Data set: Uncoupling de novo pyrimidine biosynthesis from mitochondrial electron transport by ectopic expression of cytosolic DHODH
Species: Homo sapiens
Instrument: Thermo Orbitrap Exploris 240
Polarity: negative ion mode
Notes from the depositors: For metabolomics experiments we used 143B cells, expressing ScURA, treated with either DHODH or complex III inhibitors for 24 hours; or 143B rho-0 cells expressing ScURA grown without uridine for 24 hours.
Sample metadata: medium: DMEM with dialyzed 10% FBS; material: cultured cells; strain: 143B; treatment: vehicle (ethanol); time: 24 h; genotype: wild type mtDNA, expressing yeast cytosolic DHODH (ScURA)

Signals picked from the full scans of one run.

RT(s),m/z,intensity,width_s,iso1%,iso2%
23,117.019,4.3e5,8,-,-
23,100.986,2.1e5,12,-,-
23,311.169,1.6e5,8,-,-
24,71.014,2.1e5,19,-,-
24,325.184,1.9e5,8,-,-
25,226.862,5.2e5,10,-,-
25,101.024,4.3e5,26,-,-
25,285.271,3.0e5,20,-,-
26,122.968,2.3e5,40,-,-
26,188.939,2.1e5,19,-,-
27,84.009,2.9e5,16,-,-
28,206.047,4.3e5,15,-,-
28,60.989,2.6e5,11,-,-
28,235.121,1.7e5,9,-,-
29,60.987,5.9e5,9,-,-
30,213.186,1.8e5,8,-,-
31,167.058,1.4e5,15,-,-
32,68.996,3.1e5,29,-,-
32,129.092,2.9e5,17,-,-
33,213.150,1.5e5,18,-,-
34,60.009,3.1e5,21,-,-
34,293.176,3.1e5,21,-,-
34,178.903,3.0e5,43,-,-
34,331.000,2.1e5,9,-,-
35,226.863,5.3e5,33,-,-
36,60.991,8.3e5,14,-,-
36,271.228,2.0e5,35,-,-
36,325.184,1.5e5,6,-,-
37,237.134,2.1e5,40,-,-
38,96.009,1.8e5,19,-,-
41,74.025,2.4e5,29,-,-
41,269.249,2.0e5,16,-,-
42,100.986,2.5e5,24,-,-
43,311.169,2.7e5,10,-,-
46,162.960,2.1e5,13,-,-
48,199.134,1.6e5,7,-,-
49,60.987,7.9e5,8,-,-
49,129.092,2.1e5,8,-,-
49,167.058,2.0e5,23,-,-
51,71.014,2.5e5,28,-,-
51,131.071,2.1e5,7,-,-
53,290.029,2.3e5,21,-,-
56,224.166,1.7e5,11,-,-
57,377.982,2.4e5,5,-,-
57,199.000,1.5e5,6,-,-
58,293.176,2.8e5,17,-,-
59,213.150,2.0e5,9,-,-
59,74.025,1.7e5,16,-,-
60,239.140,6.7e5,64,-,-
60,226.863,5.2e5,21,-,-
65,883.534,1.1e6,8,62,-
65,819.519,1.1e6,6,54,16
65,865.502,5.9e5,7,52,-
65,773.534,5.9e5,6,-,-
65,60.987,5.3e5,6,-,-
65,60.999,5.1e5,9,-,-
65,834.527,3.4e5,7,-,-
65,861.549,3.3e5,7,-,-
65,786.528,2.9e5,7,69,94
65,745.502,2.6e5,8,-,-
65,760.514,2.4e5,7,-,-
65,791.487,2.2e5,7,-,-
65,240.143,1.5e5,9,-,-
66,746.512,4.7e5,12,-,-
66,747.517,4.4e5,10,-,-
66,854.590,3.8e5,4,-,-
66,599.359,3.6e5,14,62,-
66,771.517,2.6e5,6,-,-
66,857.518,2.5e5,9,-,-
66,804.575,2.0e5,17,-,-
66,797.533,1.6e5,6,-,-
67,842.555,1.5e6,14,-,-
67,764.526,8.6e5,12,35,-
67,441.203,6.9e5,9,25,-
67,535.283,6.4e5,6,-,-
67,387.155,5.4e5,8,-,-
67,848.593,4.6e5,16,-,-
67,762.508,2.6e5,9,-,-
67,171.066,2.3e5,17,-,-
67,844.571,1.4e6,13,51,-
67,868.571,1.3e6,13,62,-
67,766.523,9.8e5,13,37,-
67,655.421,7.5e5,8,54,-
67,866.555,6.2e5,15,63,-
67,485.068,5.5e5,6,-,-
67,761.545,4.3e5,19,-,-
67,840.539,4.3e5,9,58,-
67,748.527,3.7e5,15,-,-
67,832.570,3.1e5,18,-,-
67,671.416,2.7e5,8,-,-
67,833.574,2.7e5,9,-,-
67,714.508,2.6e5,18,-,-
67,385.140,2.1e5,12,-,-
67,699.497,1.8e5,8,-,-
67,397.226,1.6e5,13,-,-
67,90.951,1.4e5,8,-,-
68,816.539,4.9e5,13,-,-
68,723.516,2.8e5,8,-,-
68,88.061,1.5e5,11,-,-
69,847.590,1.4e6,16,-,-
